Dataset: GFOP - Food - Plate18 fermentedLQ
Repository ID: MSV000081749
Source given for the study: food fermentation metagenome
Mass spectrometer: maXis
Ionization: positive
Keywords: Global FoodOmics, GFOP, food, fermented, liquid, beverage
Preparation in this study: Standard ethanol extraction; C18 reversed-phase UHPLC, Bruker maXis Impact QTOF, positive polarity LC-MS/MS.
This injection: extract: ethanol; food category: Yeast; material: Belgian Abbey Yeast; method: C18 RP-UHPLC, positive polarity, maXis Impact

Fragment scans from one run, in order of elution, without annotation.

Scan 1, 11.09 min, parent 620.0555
Product m/z	norm. int. [%]
117.0801	45
157.0894	21
175.1161	29
186.1063	21
313.1685	34
331.1774	25
342.1875	23
351.1918	43
371.2053	29
380.2104	79
380.7125	30
389.2150	78
409.2283	99
409.7296	42
429.2411	22
438.2471	100
438.7486	47
447.2508	91
448.2549	22
467.2653	78
467.7667	44
496.2839	62
496.7852	30
505.2870	54
525.3012	37
525.8019	20
554.3187	21
563.3234	36

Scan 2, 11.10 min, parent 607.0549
Product m/z	norm. int. [%]
59.0466	13
79.0582	5
81.0638	5
87.0365	34
99.0715	34
101.0522	4
108.0761	28
115.0648	45
117.0800	100
118.0838	6
137.0951	8
157.1086	21
175.1159	53
176.1191	6
233.1527	23
251.1624	5
291.1880	5
309.1995	6

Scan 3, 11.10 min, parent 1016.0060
Product m/z	norm. int. [%]
931.5560	96
932.0577	100
932.5593	57
933.0615	25
933.5623	9

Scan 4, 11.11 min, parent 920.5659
Product m/z	norm. int. [%]
99.0717	28
115.0648	24
117.0801	76
157.0892	39
157.1062	38
175.1163	65
186.1063	49
215.1252	22
233.1528	41
331.1783	23
389.2147	68
447.2512	89
448.2545	21
505.2874	85
506.2910	23
563.3240	87
564.3270	28
621.3602	94
622.3629	34
679.3965	100
680.3993	39
737.4332	95
738.4361	37
795.4694	79
796.4728	33
853.5057	56
854.5080	26
911.5426	36

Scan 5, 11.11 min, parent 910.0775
Product m/z	norm. int. [%]
87.0367	20
99.0716	24
101.0866	8
108.0760	78
115.0645	48
117.0801	100
118.0834	7
137.0938	41
157.1075	39
159.1223	8
166.1123	25
173.1011	7
175.1162	97
176.1186	8
195.1300	9
204.1351	9
215.1433	6
231.1372	5
233.1523	57
234.1559	6
262.1700	6
291.1895	19
309.1985	9
349.2266	6
367.2353	12
425.2711	11
483.3069	7
541.3436	5

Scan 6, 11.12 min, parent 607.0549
Product m/z	norm. int. [%]
59.0467	10
79.0591	9
87.0366	31
97.0571	5
99.0716	36
101.0877	5
108.0756	24
115.0652	41
117.0801	100
118.0828	8
137.0927	6
157.1080	31
173.1017	5
175.1161	62
176.1185	6
233.1525	23
251.1627	4
291.1906	5
367.2358	4

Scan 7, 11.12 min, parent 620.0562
Product m/z	norm. int. [%]
117.0802	41
157.0891	21
175.1165	32
186.1069	25
233.1517	21
313.1686	35
331.1781	26
342.1866	21
351.1913	43
371.2049	35
380.2100	81
380.7121	30
389.2142	77
409.2285	98
409.7298	42
438.2467	100
438.7479	47
447.2509	96
448.2547	22
467.2648	84
467.7654	40
496.2829	57
496.7845	32
505.2867	56
525.3004	40
525.8022	20
554.3186	22
563.3239	37

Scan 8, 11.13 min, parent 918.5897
Product m/z	norm. int. [%]
99.0715	26
115.0647	24
117.0801	76
157.0893	37
157.1064	39
175.1162	66
186.1066	52
215.1253	23
233.1527	41
331.1783	25
389.2148	70
447.2509	90
448.2549	20
505.2872	86
506.2906	22
563.3237	87
564.3270	25
621.3596	93
622.3633	29
679.3967	100
680.3994	34
737.4325	95
738.4355	36
795.4691	78
796.4724	32
853.5051	57
854.5087	26
911.5416	38

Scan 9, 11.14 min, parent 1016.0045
Product m/z	norm. int. [%]
931.5551	98
932.0568	100
932.5580	58
933.0586	25
933.5610	8

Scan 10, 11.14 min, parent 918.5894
Product m/z	norm. int. [%]
99.0716	28
115.0647	25
117.0801	75
157.0892	41
157.1064	40
175.1162	67
186.1064	55
215.1256	24
233.1525	44
313.1695	20
331.1781	24
389.2143	70
447.2505	92
505.2872	85
506.2906	20
563.3233	88
564.3265	26
621.3599	95
622.3637	31
679.3951	100
680.3997	36
737.4324	95
738.4355	36
795.4688	79
796.4724	31
853.5056	55
854.5085	24
911.5419	35

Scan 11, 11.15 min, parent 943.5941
Product m/z	norm. int. [%]
99.0714	9
115.0638	9
117.0799	23
157.1073	15
175.1160	23
186.1071	13
215.1253	10
233.1521	15
244.1418	7
389.2148	12
447.2504	15
505.2863	19
563.3213	22
621.3610	24
622.3610	8
679.3948	24
680.3987	7
737.4324	23
738.4348	10
795.4694	19
853.5057	14
911.5434	8
939.5425	44
940.0436	100
940.5454	75
941.0453	41
941.5479	16
943.5938	45

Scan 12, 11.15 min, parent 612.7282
Product m/z	norm. int. [%]
81.0250	10
87.0365	36
99.0715	30
108.0759	100
115.0650	35
117.0800	67
137.0937	46
157.1073	49
166.1121	32
175.1164	60
186.1065	17
195.1310	17
233.1518	33
291.1899	8
313.1692	17
331.1776	23
371.2064	15
389.2152	51
390.2178	11
429.2426	14
447.2501	69
448.2532	19
487.2779	12
505.2870	61
506.2907	15
545.3132	8
563.3242	54
564.3240	16

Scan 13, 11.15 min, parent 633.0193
Product m/z	norm. int. [%]
629.0341	13
629.3685	88
629.7029	100
630.0370	49
630.3713	14
630.7034	4

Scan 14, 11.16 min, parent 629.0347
Product m/z	norm. int. [%]
117.0807	1
313.1686	1
380.2100	1
389.2147	1
409.2287	1
438.2482	1
447.2509	2
467.2649	1
496.2832	1
505.2884	1
525.3023	1
563.3243	1
621.3607	2
622.3640	1
629.0349	100

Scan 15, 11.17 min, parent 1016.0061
Product m/z	norm. int. [%]
931.5569	100
932.0581	100
932.5597	57
933.0611	26
933.5627	8

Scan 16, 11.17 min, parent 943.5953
Product m/z	norm. int. [%]
99.0723	11
115.0644	9
117.0804	24
157.0903	11
157.1079	15
175.1164	23
186.1064	13
215.1263	10
233.1519	16
389.2145	13
447.2500	18
505.2872	21
563.3220	25
621.3622	23
622.3655	8
679.3973	28
680.3989	9
737.4327	23
738.4337	10
795.4716	20
853.5089	14
911.5416	8
939.5425	45
940.0442	100
940.5443	79
941.0482	41
941.5481	16
943.5944	39

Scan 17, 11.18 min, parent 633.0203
Product m/z	norm. int. [%]
629.0347	13
629.3698	86
629.7035	100
630.0383	49
630.3723	13

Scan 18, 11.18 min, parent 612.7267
Product m/z	norm. int. [%]
87.0368	33
99.0716	30
101.0872	9
108.0759	100
115.0642	32
117.0805	71
137.0934	43
157.1073	41
166.1131	32
175.1163	49
186.1062	14
195.1314	15
233.1526	28
291.1912	9
313.1699	17
331.1783	18
371.2070	13
389.2143	43
390.2190	9
429.2430	10
447.2515	61
448.2545	13
487.2830	9
505.2870	53
506.2914	15
545.3157	8
563.3237	41
564.3236	13

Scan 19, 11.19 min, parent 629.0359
Product m/z	norm. int. [%]
117.0808	1
351.1926	1
380.2112	1
389.2148	1
409.2292	1
438.2480	1
438.7497	1
447.2528	2
467.2661	1
496.2843	1
505.2885	1
525.3022	1
563.3246	1
621.3622	2
629.0361	100

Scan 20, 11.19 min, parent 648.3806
Product m/z	norm. int. [%]
117.0811	1
175.1174	1
186.1073	1
313.1698	1
342.1892	1
351.1923	1
371.2055	1
380.2114	1
389.2149	2
409.2299	2
409.7317	1
438.2467	2
438.7485	1
447.2519	2
467.2651	2
467.7681	1
496.2840	1
505.2885	2
525.3045	1
563.3235	2
564.3281	1
621.3625	2
622.3649	1
628.7031	8
629.0363	8
629.3713	5
629.7049	2
648.3818	100

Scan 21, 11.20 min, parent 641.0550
Product m/z	norm. int. [%]
117.0807	46
157.0888	27
175.1173	40
186.1079	33
313.1692	44
331.1753	24
342.1862	24
351.1918	45
371.2058	34
380.2114	67
380.7125	27
389.2145	76
409.2293	81
409.7311	33
429.2423	21
438.2477	100
438.7504	57
447.2523	100
448.2583	21
467.2664	88
467.7687	34
496.2848	62
496.7867	32
505.2903	79
525.3051	35
554.3205	23
563.3259	47
621.3591	49

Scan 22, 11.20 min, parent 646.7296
Product m/z	norm. int. [%]
117.0804	20
175.1175	13
186.1073	19
313.1708	12
351.1948	24
371.2067	14
380.2111	37
389.2145	32
409.2295	36
409.7329	17
438.2471	38
438.7512	16
447.2531	52
467.2672	34
467.7676	18
496.2821	32
496.7857	17
505.2879	40
525.3033	18
525.8046	12
554.3234	16
563.3248	31
564.3314	13
621.3629	40
628.7026	87
629.0383	100
629.3709	52
629.7037	20

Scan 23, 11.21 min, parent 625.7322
Product m/z	norm. int. [%]
117.0805	33
175.1167	26
186.1063	21
313.1698	25
331.1781	24
351.1928	25
371.2057	26
380.2116	50
380.7126	23
389.2145	76
409.2290	66
409.7305	34
438.2483	72
438.7495	34
447.2523	100
448.2564	25
467.2657	62
467.7671	40
496.2835	50
496.7857	24
505.2886	74
525.3031	30
563.3251	68
564.3279	25
621.3626	88
621.9725	25
622.3651	29
622.9749	44

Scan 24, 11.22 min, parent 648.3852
Product m/z	norm. int. [%]
117.0812	1
175.1173	1
351.1934	1
371.2099	1
380.2139	1
389.2177	1
409.2325	2
409.7320	1
438.2503	1
438.7522	1
447.2555	2
448.2581	1
467.2700	2
467.7707	1
496.2872	1
496.7875	1
505.2920	1
525.3058	1
554.3240	1
563.3279	2
621.3643	2
622.3693	1
628.7055	2
629.0400	2
629.3743	1
648.3857	100

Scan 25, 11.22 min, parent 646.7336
Product m/z	norm. int. [%]
117.0806	28
175.1180	25
186.1083	25
313.1706	30
351.1946	32
371.2096	28
380.2137	58
380.7137	30
389.2178	78
409.2318	80
409.7351	29
438.2505	97
438.7533	41
447.2550	100
467.2693	68
467.7708	38
496.2873	57
496.7885	30
505.2911	81
525.3027	41
554.3234	30
563.3282	71
564.3322	24
621.3644	88
622.3669	31
628.7061	75
629.0403	84
629.3762	33

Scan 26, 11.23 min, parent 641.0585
Product m/z	norm. int. [%]
117.0805	38
175.1186	32
186.1080	25
233.1548	25
313.1726	26
331.1804	24
342.1905	20
351.1946	43
371.2090	29
380.2135	78
380.7159	36
389.2171	69
409.2329	100
409.7339	45
438.2505	100
438.7517	50
447.2556	92
448.2575	21
467.2681	86
467.7698	40
496.2874	64
496.7897	31
505.2922	59
525.3057	40
525.8066	27
554.3234	23
563.3274	40
621.3659	36

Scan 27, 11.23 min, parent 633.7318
Product m/z	norm. int. [%]
87.0378	21
99.0724	19
108.0767	60
115.0656	19
117.0807	41
137.0943	32
157.1092	27
166.1140	21
175.1174	36
186.1072	13
195.1309	12
233.1542	26
291.1921	12
313.1702	12
331.1810	14
389.2187	35
447.2539	44
448.2595	13
505.2921	44
563.3289	39
621.3653	39
622.3657	12
629.3730	14
629.7099	21
630.0402	81
630.3776	100
630.7121	33
631.0480	13

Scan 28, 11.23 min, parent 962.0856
Product m/z	norm. int. [%]
960.5826	100
962.0874	25

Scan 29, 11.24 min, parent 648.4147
Product m/z	norm. int. [%]
117.0867	1
380.2306	1
389.2355	1
409.2502	1
409.7514	1
438.2701	1
438.7722	1
447.2755	1
467.2901	1
496.3106	1
505.3146	1
525.3287	1
563.3546	1
621.3942	1
622.3970	1
648.4152	100

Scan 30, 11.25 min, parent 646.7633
Product m/z	norm. int. [%]
117.0863	41
175.1252	29
186.1162	28
313.1863	30
331.1965	23
351.2094	27
371.2253	30
380.2306	59
380.7331	27
389.2352	74
409.2493	74
409.7530	32
438.2698	82
438.7706	36
447.2751	100
448.2784	24
467.2893	75
467.7917	38
496.3106	57
496.8120	30
505.3142	84
525.3286	41
525.8311	23
554.3490	28
563.3542	75
564.3579	23
621.3936	87
622.3978	32

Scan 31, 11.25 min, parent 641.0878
Product m/z	norm. int. [%]
117.0863	36
157.0973	20
175.1255	27
186.1163	26
233.1655	20
313.1859	30
331.1950	20
351.2110	38
371.2247	26
380.2306	71
380.7333	27
389.2359	58
409.2505	88
409.7528	38
438.2704	100
438.7719	43
447.2747	85
448.2787	19
467.2895	78
467.7911	41
496.3091	64
496.8104	33
505.3145	53
525.3290	38
525.8306	20
554.3491	26
563.3541	35
621.3928	32

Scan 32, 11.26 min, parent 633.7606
Product m/z	norm. int. [%]
87.0413	30
99.0770	29
108.0817	100
115.0709	34
117.0866	69
137.1010	46
157.1153	44
166.1206	38
175.1255	63
186.1158	20
195.1392	21
233.1650	39
291.2049	12
313.1858	16
331.1971	17
371.2261	14
389.2351	47
429.2636	14
447.2739	60
448.2796	18
505.3123	50
506.3159	14
563.3541	47
564.3560	16
621.3927	45
622.3976	15
630.0731	22
630.4062	18

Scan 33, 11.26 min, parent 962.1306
Product m/z	norm. int. [%]
960.6252	100
962.1299	24

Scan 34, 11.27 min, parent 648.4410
Product m/z	norm. int. [%]
117.0911	1
380.2446	1
389.2512	1
409.2672	1
438.2878	1
438.7899	1
447.2928	2
467.3086	1
467.8091	1
496.3300	1
505.3344	1
525.3499	1
563.3770	1
621.4180	1
648.4411	100

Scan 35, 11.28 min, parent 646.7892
Product m/z	norm. int. [%]
117.0913	36
157.1030	23
175.1330	31
186.1236	23
313.1968	26
331.2079	23
351.2246	27
371.2402	29
380.2455	52
380.7484	22
389.2515	70
409.2665	72
409.7693	32
438.2874	81
438.7903	45
447.2929	100
448.2957	21
467.3087	71
467.8094	42
496.3289	63
496.8322	34
505.3356	83
525.3506	42
554.3706	25
563.3758	81
564.3797	24
621.4196	91
622.4236	31

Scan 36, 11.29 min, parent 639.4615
Product m/z	norm. int. [%]
117.0913	37
175.1331	25
186.1237	21
313.1991	23
331.2088	24
342.2197	21
351.2253	41
371.2411	29
380.2464	71
380.7479	31
389.2510	64
409.2673	100
409.7688	44
429.2833	18
438.2880	100
438.7898	46
447.2930	79
448.2965	19
467.3091	85
467.8105	45
496.3299	65
496.8321	35
505.3341	47
525.3503	44
525.8521	24
554.3718	25
563.3776	32
621.4185	27

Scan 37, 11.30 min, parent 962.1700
Product m/z	norm. int. [%]
960.6652	100
962.1702	25

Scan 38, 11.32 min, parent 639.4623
Product m/z	norm. int. [%]
117.0910	33
157.1030	20
175.1329	27
186.1241	23
313.1983	29
331.2095	22
342.2203	21
351.2257	43
371.2412	28
380.2459	75
380.7483	31
389.2512	65
409.2669	98
409.7683	42
438.2880	100
438.7893	43
447.2933	81
448.2961	20
467.3089	92
467.8109	47
496.3300	62
496.8318	34
505.3346	47
525.3510	40
525.8517	23
554.3718	24
563.3764	30
621.4193	32

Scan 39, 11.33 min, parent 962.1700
Product m/z	norm. int. [%]
960.6652	100
962.1699	25

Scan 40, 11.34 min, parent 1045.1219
Product m/z	norm. int. [%]
960.6647	97
961.1667	100
961.6676	60
962.1690	27
962.6707	9

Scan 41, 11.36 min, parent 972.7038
Product m/z	norm. int. [%]
99.0804	7
117.0913	16
157.1041	11
157.1216	13
175.1326	16
186.1239	11
233.1735	12
273.1853	6
389.2538	11
447.2936	14
505.3349	14
563.3765	18
621.4186	21
679.4614	20
680.4612	9
737.5010	21
738.5055	8
795.5448	19
796.5469	8
853.5856	15
854.5913	9
911.6302	9
968.6518	47
969.1543	100
969.6568	79
970.1553	41
970.6582	18
972.7057	42

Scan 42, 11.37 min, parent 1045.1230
Product m/z	norm. int. [%]
960.6647	97
961.1660	100
961.6672	61
962.1694	26
962.6705	10

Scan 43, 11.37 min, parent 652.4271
Product m/z	norm. int. [%]
648.4413	13
648.7755	85
649.1100	100
649.4442	52
649.7785	13
650.1116	4

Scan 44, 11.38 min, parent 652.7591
Product m/z	norm. int. [%]
648.4406	6
648.7759	18
649.1096	100
649.4441	77
649.7786	32
650.1136	8

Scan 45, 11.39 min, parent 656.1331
Product m/z	norm. int. [%]
117.0907	33
157.1255	19
174.0708	18
175.0666	17
233.1750	17
249.0603	28
251.0597	20
307.0965	19
309.1013	19
313.1991	18
331.2112	20
389.2534	37
409.2693	19
423.1858	20
438.2881	20
447.2953	64
467.3109	20
505.3338	60
506.3344	17
563.3734	47
564.3808	33
597.3195	18
621.4236	58
622.4183	22
653.4335	88
653.7651	100
654.1016	75
654.4337	25

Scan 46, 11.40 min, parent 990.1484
Product m/z	norm. int. [%]
960.6647	100
961.1664	99
961.6680	52
962.1710	22
962.6689	8

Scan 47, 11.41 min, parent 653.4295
Product m/z	norm. int. [%]
117.0908	13
174.0721	17
175.1329	11
203.0918	10
209.0313	16
233.1739	10
247.0476	11
249.0625	13
261.1353	10
307.1039	15
313.2026	9
365.1456	10
389.2538	14
423.1898	10
447.2971	21
505.3348	24
539.2742	12
563.3749	26
597.3185	12
621.4194	30
622.4236	9
648.7795	11
649.1146	17
649.4462	26
649.7784	100
650.1102	81
650.4467	27
653.4301	29

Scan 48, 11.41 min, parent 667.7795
Product m/z	norm. int. [%]
438.2884	4
621.4156	3
648.1072	70
648.4414	73
648.7757	44
649.1105	17
649.4429	7
667.7885	100

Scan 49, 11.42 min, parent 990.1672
Product m/z	norm. int. [%]
960.6652	99
961.1663	100
961.6676	53
962.1696	21
962.6719	7

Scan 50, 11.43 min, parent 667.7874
Product m/z	norm. int. [%]
117.0913	1
351.2252	1
380.2452	1
389.2492	2
409.2672	2
438.2871	2
438.7911	1
447.2947	2
467.3115	1
467.8095	1
496.3301	1
505.3358	2
525.3536	1
563.3779	1
621.4196	2
648.1071	21
648.4421	21
648.7762	12
649.1105	6
649.4448	2
667.7886	100

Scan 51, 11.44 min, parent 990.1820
Product m/z	norm. int. [%]
447.2940	2
505.3362	1
563.3765	2
621.4189	2
679.4625	2
737.5036	2
795.5435	2
853.5868	2
960.6646	30
961.1669	33
961.6686	16
962.1705	7
962.6689	2
987.7133	1
990.1867	100
